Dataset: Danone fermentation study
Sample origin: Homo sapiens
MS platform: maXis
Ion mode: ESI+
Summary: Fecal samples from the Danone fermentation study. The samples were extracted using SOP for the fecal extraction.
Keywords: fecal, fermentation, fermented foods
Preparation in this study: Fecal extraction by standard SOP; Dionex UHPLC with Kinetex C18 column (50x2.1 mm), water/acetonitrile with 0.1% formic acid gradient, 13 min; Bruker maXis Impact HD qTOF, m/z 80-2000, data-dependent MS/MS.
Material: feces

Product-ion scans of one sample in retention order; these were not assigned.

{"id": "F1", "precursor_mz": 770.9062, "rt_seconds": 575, "productMz": [87.0778,135.1688,143.1333,157.1598,175.1986,234.2596,253.2878,261.2692,291.3381,485.4757,487.4787,489.5052,572.7626,573.7451,574.7751,590.7733,591.7812,592.7811,608.7958,621.3022,691.7678,752.8901,753.8923,754.8665,767.8481,768.2883,768.8416,768.8841], "rel_int": [3704,1565,1165,696,1461,922,643,643,661,1548,1026,609,2627,1443,1392,6973,3079,852,1270,765,905,10000,5024,1026,2087,939,1982,1322]}

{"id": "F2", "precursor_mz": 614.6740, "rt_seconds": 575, "productMz": [81.0611,87.0756,99.1175,101.1333,108.1269,115.1178,117.1344,137.1594,157.1815,166.1887,175.1987,176.2027,186.1942,195.2238,195.8803,215.2267,233.2580,244.2569,291.3284,329.3266,427.4626,487.5125,505.5193,563.5912,611.6228,611.6920,612.1253,612.6498], "rel_int": [3262,3044,3652,3782,10000,3262,6763,5498,2869,4021,6089,1740,3936,3325,6133,3435,4500,2610,1609,2327,1696,1696,2021,2174,3740,2239,1740,2065]}

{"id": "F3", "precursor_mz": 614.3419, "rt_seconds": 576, "productMz": [81.0616,87.0768,99.1164,101.1339,108.1260,115.1199,117.1347,137.1571,157.1603,157.1837,166.1899,175.1988,186.1936,195.2244,195.8806,204.2340,215.2308,224.2545,233.2628,244.2552,253.9414,264.2822,291.3245,447.4658,505.5346,563.5940,611.6284,612.1254], "rel_int": [3406,4268,5986,2277,5718,4570,10000,5952,1636,3069,6729,7334,4419,3086,2125,1754,5347,1703,4268,3574,1804,1906,2664,2175,2496,2783,2411,1787]}

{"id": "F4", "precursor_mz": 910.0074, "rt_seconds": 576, "productMz": [87.0770,99.1166,101.1345,108.1266,115.1182,117.1353,137.1548,146.1665,157.1836,159.1967,175.1975,176.2018,200.1950,204.2283,215.2407,233.2628,233.7653,262.2943,291.3268,291.8312,320.3601,320.8656,349.3843,407.4597,417.4067,436.4908,649.6625,907.9581], "rel_int": [3074,1135,2830,3850,2773,10000,905,1149,1925,1738,5474,991,1164,2830,1035,6880,963,4065,2688,1279,1537,1407,1681,2284,1063,977,1092,1049]}

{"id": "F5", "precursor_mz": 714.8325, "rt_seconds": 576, "productMz": [83.1177,87.0781,133.1518,135.1727,159.0566,175.1775,175.1950,185.1996,187.1834,200.2293,229.2468,264.2573,321.3762,339.3927,401.3947,414.4568,415.4576,429.4251,430.4216,431.4305,432.4704,471.5680,696.8164,711.7709,712.4203,712.7363,712.7894,714.8225], "rel_int": [509,1127,542,520,477,607,498,520,488,618,488,531,1300,1669,661,10000,1842,942,618,498,574,585,563,1289,953,1213,780,4875]}

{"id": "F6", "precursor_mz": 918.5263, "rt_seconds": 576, "productMz": [87.0749,99.1189,101.1342,115.1197,117.1352,157.1809,175.1981,186.1946,215.2262,233.2640,244.2581,273.2905,291.3279,302.3206,331.3536,389.4102,447.4637,505.5310,563.5888,621.6559,679.7155,680.7219,737.7832,738.7877,795.8452,796.8516,853.9088,916.9694], "rel_int": [2294,4636,5024,2715,10000,3562,9321,2834,3545,3303,3450,5825,2213,6064,4958,3013,5728,3933,4426,6616,5317,2302,7021,2108,4304,2173,3101,9077]}

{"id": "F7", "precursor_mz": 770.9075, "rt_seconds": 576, "productMz": [87.0764,117.1395,133.1565,145.1443,175.2018,186.1907,203.2041,244.2614,337.3589,347.3232,485.4708,489.5072,572.7706,573.7510,574.7665,590.7788,591.7749,598.6268,601.6923,704.7422,752.8114,752.8838,753.9002,754.8956,767.7493,767.8305,767.9151,768.8956], "rel_int": [5479,2412,2061,2412,2864,2664,3718,2261,1859,3215,3518,1909,4421,2712,2211,10000,3215,2211,2362,2111,2462,6079,4673,2612,1959,4673,4724,4321]}

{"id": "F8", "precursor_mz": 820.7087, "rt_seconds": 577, "productMz": [87.0609,99.0986,101.0908,101.1180,117.1122,157.1526,175.1619,177.1550,206.1776,300.7672,651.6189,769.1743,776.6846,797.7075,798.2130,798.6990,816.2184,816.7271,816.8141,817.2015,817.2365,817.6719,817.7575,817.8348,818.2266,818.7294,819.1846,820.7088], "rel_int": [389,473,431,362,890,1655,515,306,522,320,598,501,334,584,501,542,382,1168,306,382,382,403,737,529,2908,3005,348,10000]}

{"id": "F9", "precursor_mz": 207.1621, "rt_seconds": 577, "productMz": [83.0731,84.0590,124.1066,125.0924,148.1162,149.1219,165.1439,166.1253,166.1492,207.1645], "rel_int": [803,355,957,395,2717,381,8550,1138,321,10000]}

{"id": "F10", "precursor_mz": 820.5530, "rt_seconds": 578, "productMz": [99.0820,101.0736,115.0706,117.0920,157.1190,159.1336,175.1320,206.1400,234.1184,264.1823,337.0986,371.2448,429.2783,651.5129,657.5276,723.8563,769.0432,797.5471,798.0497,798.5443,816.0500,816.5484,817.0640,817.5876,818.0752,818.4008,818.5795,820.5533], "rel_int": [339,299,293,1151,406,406,592,618,279,412,512,326,299,293,399,286,372,512,452,386,306,366,425,751,3257,319,4348,10000]}

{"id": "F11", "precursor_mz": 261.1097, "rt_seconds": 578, "productMz": [95.0873,200.0169,219.8933,229.8969,230.8645,230.8874,233.8985,243.8795,245.1469,249.9154,251.9111,256.8896,261.1136], "rel_int": [726,706,415,477,457,643,477,975,394,602,602,706,10000]}

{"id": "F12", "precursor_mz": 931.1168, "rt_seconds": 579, "productMz": [87.0437,99.0800,101.0954,117.0922,157.1190,175.1342,233.1744,389.2503,447.2924,505.3341,563.3766,564.3844,621.4161,622.4244,679.4628,680.4726,737.5025,738.5117,795.5497,853.5826,907.6199,908.1170,908.6202,911.6310,928.1439,928.6475,929.1656,931.1225], "rel_int": [1437,690,523,970,904,618,486,1038,845,1321,1424,510,1111,644,1203,529,1387,503,983,983,647,812,713,526,2186,2714,7624,10000]}
